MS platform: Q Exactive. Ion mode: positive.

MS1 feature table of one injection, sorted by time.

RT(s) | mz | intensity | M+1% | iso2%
1117 | 356.913 | 1.2e5 | - | -
1117 | 100.752 | 1.1e5 | - | -
1117 | 172.153 | 1.0e5 | - | -
1118 | 625.787 | 4.6e5 | - | -
1118 | 678.769 | 4.6e5 | - | -
1118 | 886.764 | 4.5e5 | - | -
1118 | 656.801 | 4.4e5 | - | -
1118 | 740.783 | 4.3e5 | - | -
1118 | 813.774 | 3.6e5 | - | -
1118 | 615.813 | 3.5e5 | - | -
1118 | 897.756 | 3.5e5 | - | -
1118 | 488.842 | 3.4e5 | - | -
1118 | 699.795 | 3.3e5 | 66 | -
1118 | 426.868 | 3.2e5 | - | -
1118 | 234.902 | 2.6e5 | - | -
1118 | 638.796 | 2.5e5 | - | -
1118 | 477.846 | 2.4e5 | - | -
1118 | 823.294 | 2.2e5 | - | -
1118 | 697.821 | 2.1e5 | - | -
1118 | 678.813 | 2.1e5 | - | -
1118 | 908.745 | 1.9e5 | - | -
1118 | 688.301 | 1.8e5 | - | -
1118 | 70.754 | 1.7e5 | - | -
1118 | 644.339 | 1.6e5 | - | -
1118 | 315.906 | 1.6e5 | - | -
1118 | 582.339 | 1.3e5 | - | -
1118 | 827.741 | 1.3e5 | - | -
1118 | 722.778 | 1.3e5 | - | -
1118 | 446.814 | 1.2e5 | - | -
1120 | 448.850 | 5.8e5 | - | -
1120 | 274.922 | 5.0e5 | - | -
1120 | 976.666 | 3.8e5 | - | -
1120 | 209.972 | 3.4e5 | - | -
1120 | 381.903 | 3.3e5 | - | -
1120 | 128.937 | 2.9e5 | - | -
1120 | 824.764 | 2.5e5 | - | -
1120 | 128.968 | 2.5e5 | - | -
1120 | 466.887 | 2.4e5 | - | -
1120 | 594.833 | 2.4e5 | - | -
1120 | 805.759 | 2.4e5 | - | -
1120 | 718.832 | 2.3e5 | - | -
1120 | 705.837 | 1.9e5 | - | -
1120 | 802.816 | 1.8e5 | - | -
1120 | 699.768 | 1.6e5 | - | -
1120 | 696.849 | 1.3e5 | - | -
1120 | 224.128 | 9.7e4 | - | -
1121 | 84.963 | 3.9e5 | - | -
1121 | 169.980 | 3.8e5 | - | -
1121 | 298.922 | 3.1e5 | - | -
1121 | 128.939 | 2.8e5 | - | -
1121 | 128.966 | 2.7e5 | - | -
1121 | 398.884 | 2.5e5 | - | -
1121 | 234.933 | 2.4e5 | - | -
1121 | 70.315 | 1.8e5 | - | -
1121 | 104.008 | 1.7e5 | - | -
1121 | 747.829 | 1.5e5 | - | -
1121 | 590.856 | 1.4e5 | - | -
1121 | 168.957 | 1.4e5 | - | -
1121 | 77.643 | 1.2e5 | - | -
1121 | 146.165 | 9.7e4 | - | -
1123 | 286.928 | 1.5e5 | - | -
1123 | 168.888 | 1.2e5 | - | -
1123 | 961.727 | 1.2e5 | - | -
1123 | 82.026 | 9.9e4 | - | -
1123 | 75.055 | 9.3e4 | - | -
1123 | 536.166 | 8.1e4 | - | -
1123 | 340.715 | 7.3e4 | - | -
1126 | 824.799 | 8.4e4 | - | -
1127 | 106.972 | 3.3e5 | - | -
1127 | 168.939 | 2.3e5 | - | -
1127 | 695.850 | 2.0e5 | - | -
1127 | 235.010 | 1.9e5 | - | -
1127 | 168.940 | 1.4e5 | - | -
1127 | 572.806 | 1.2e5 | - | -
1127 | 275.028 | 1.2e5 | - | -
1127 | 163.133 | 1.1e5 | - | -
1129 | 180.964 | 1.5e5 | - | -
1129 | 74.060 | 7.4e4 | - | -
1129 | 206.943 | 5.7e4 | - | -
1129 | 378.905 | 5.4e4 | - | -
1130 | 340.903 | 1.3e5 | - | -
1130 | 184.889 | 9.3e4 | - | -
1130 | 226.936 | 8.8e4 | - | -
1130 | 101.060 | 6.3e4 | - | -
1130 | 101.071 | 6.1e4 | - | -
1132 | 128.916 | 4.3e5 | - | -
1132 | 84.963 | 1.9e5 | - | -
1132 | 274.793 | 6.7e4 | - | -
1132 | 418.871 | 5.1e4 | - | -
1133 | 119.090 | 8.8e4 | - | -
1133 | 100.112 | 7.8e4 | - | -
1133 | 162.953 | 5.1e4 | - | -
1133 | 290.853 | 5.1e4 | - | -
1133 | 95.060 | 4.7e4 | - | -
1135 | 484.895 | 9.8e4 | - | -
1135 | 484.844 | 6.9e4 | - | -
1135 | 165.113 | 5.1e4 | - | -
1136 | 90.091 | 1.2e5 | - | -
1136 | 199.180 | 1.1e5 | - | -
1136 | 224.881 | 7.2e4 | - | -
1136 | 103.955 | 5.4e4 | - | -
1136 | 199.169 | 4.6e4 | - | -
1136 | 86.060 | 4.6e4 | - | -
1137 | 140.972 | 1.6e5 | - | -
1137 | 186.944 | 1.2e5 | - | -
1137 | 433.331 | 8.3e4 | - | -
1137 | 213.160 | 6.9e4 | - | -
1137 | 189.196 | 5.1e4 | - | -
1137 | 398.872 | 4.6e4 | - | -
1139 | 922.749 | 6.4e4 | - | -
1139 | 90.055 | 4.4e4 | - | -
1140 | 418.856 | 2.7e5 | - | -
1140 | 436.840 | 7.2e4 | - | -
1140 | 838.765 | 5.1e4 | - | -
1142 | 462.820 | 3.2e5 | - | -
1142 | 568.784 | 2.2e5 | - | -
1142 | 502.813 | 2.1e5 | - | -
1142 | 524.821 | 1.3e5 | - | -
1142 | 586.820 | 1.3e5 | - | -
1142 | 564.838 | 1.2e5 | - | -
1142 | 670.802 | 1.1e5 | - | -
1142 | 648.820 | 1.0e5 | - | -
1142 | 630.784 | 9.8e4 | - | -
1142 | 608.777 | 9.6e4 | - | -
1142 | 692.783 | 9.2e4 | - | -
1142 | 674.746 | 8.8e4 | - | -
1142 | 652.766 | 7.7e4 | - | -
1142 | 146.931 | 7.6e4 | - | -
1142 | 732.802 | 7.5e4 | - | -
1142 | 754.783 | 7.2e4 | - | -
1142 | 736.748 | 7.1e4 | - | -
1142 | 393.290 | 5.7e4 | - | -
1142 | 114.091 | 4.8e4 | - | -
1142 | 816.784 | 4.6e4 | - | -
1144 | 334.873 | 5.8e5 | 4 | 7
1144 | 312.892 | 3.4e5 | - | -
1144 | 480.856 | 2.3e5 | - | -
1144 | 440.838 | 1.9e5 | - | -
1144 | 502.838 | 1.8e5 | - | -
1144 | 396.874 | 1.7e5 | - | -
1144 | 542.857 | 1.4e5 | - | -
1144 | 330.876 | 1.0e5 | - | -
1144 | 608.803 | 9.8e4 | - | -
1144 | 546.803 | 9.2e4 | - | -
1144 | 714.767 | 7.5e4 | - | -
1144 | 708.757 | 5.5e4 | - | -
1144 | 144.881 | 5.3e4 | - | -
1144 | 398.846 | 4.6e4 | - | -
1145 | 224.912 | 3.0e5 | - | -
1145 | 268.902 | 1.8e5 | - | -
1145 | 228.909 | 1.7e5 | - | -
1145 | 144.933 | 1.2e5 | - | -
1145 | 584.758 | 1.1e5 | - | -
1145 | 562.776 | 6.7e4 | - | -
1145 | 686.776 | 5.7e4 | - | -
1145 | 624.776 | 5.4e4 | - | -
1145 | 144.935 | 5.3e4 | - | -
1145 | 770.757 | 5.2e4 | - | -
1145 | 646.758 | 5.1e4 | - | -
1145 | 624.749 | 5.0e4 | - | -
1145 | 690.721 | 4.6e4 | - | -
1147 | 372.829 | 4.4e5 | - | -
1147 | 412.822 | 2.7e5 | - | -
1147 | 478.794 | 1.9e5 | - | -
1147 | 496.830 | 1.3e5 | - | -
1147 | 518.787 | 1.2e5 | - | -
1147 | 456.812 | 9.8e4 | - | -
1147 | 518.812 | 7.6e4 | - | -
1147 | 158.154 | 7.4e4 | - | -
1147 | 580.813 | 7.1e4 | - | -
1147 | 664.793 | 6.4e4 | - | -
1147 | 540.795 | 6.2e4 | - | -
1147 | 602.795 | 5.7e4 | - | -
1148 | 494.768 | 1.4e5 | - | -
1148 | 434.830 | 1.3e5 | - | -
1148 | 412.848 | 1.1e5 | - | -
1148 | 558.831 | 1.0e5 | - | -
1148 | 144.923 | 9.9e4 | - | -
1148 | 450.804 | 9.7e4 | - | -
1148 | 534.761 | 7.5e4 | - | -
1148 | 680.767 | 6.5e4 | - | -
1148 | 374.826 | 5.9e4 | - | -
1148 | 144.974 | 5.8e4 | - | -
1148 | 600.732 | 5.5e4 | - | -
1148 | 578.749 | 5.5e4 | - | -
1148 | 702.750 | 4.9e4 | - | -
1148 | 640.750 | 4.6e4 | - | -
1150 | 350.847 | 3.1e5 | - | -
1150 | 428.796 | 2.3e5 | - | -
1150 | 328.865 | 1.8e5 | - | -
1150 | 308.856 | 1.5e5 | - | -
1150 | 240.886 | 8.6e4 | - | -
1150 | 472.786 | 8.1e4 | - | -
1150 | 596.786 | 7.1e4 | - | -
1150 | 534.787 | 6.3e4 | - | -
1150 | 156.946 | 5.0e4 | - | -
1150 | 616.705 | 4.9e4 | - | -
1150 | 618.768 | 4.6e4 | - | -
1150 | 430.794 | 4.4e4 | - | -
1151 | 388.803 | 2.8e5 | - | -
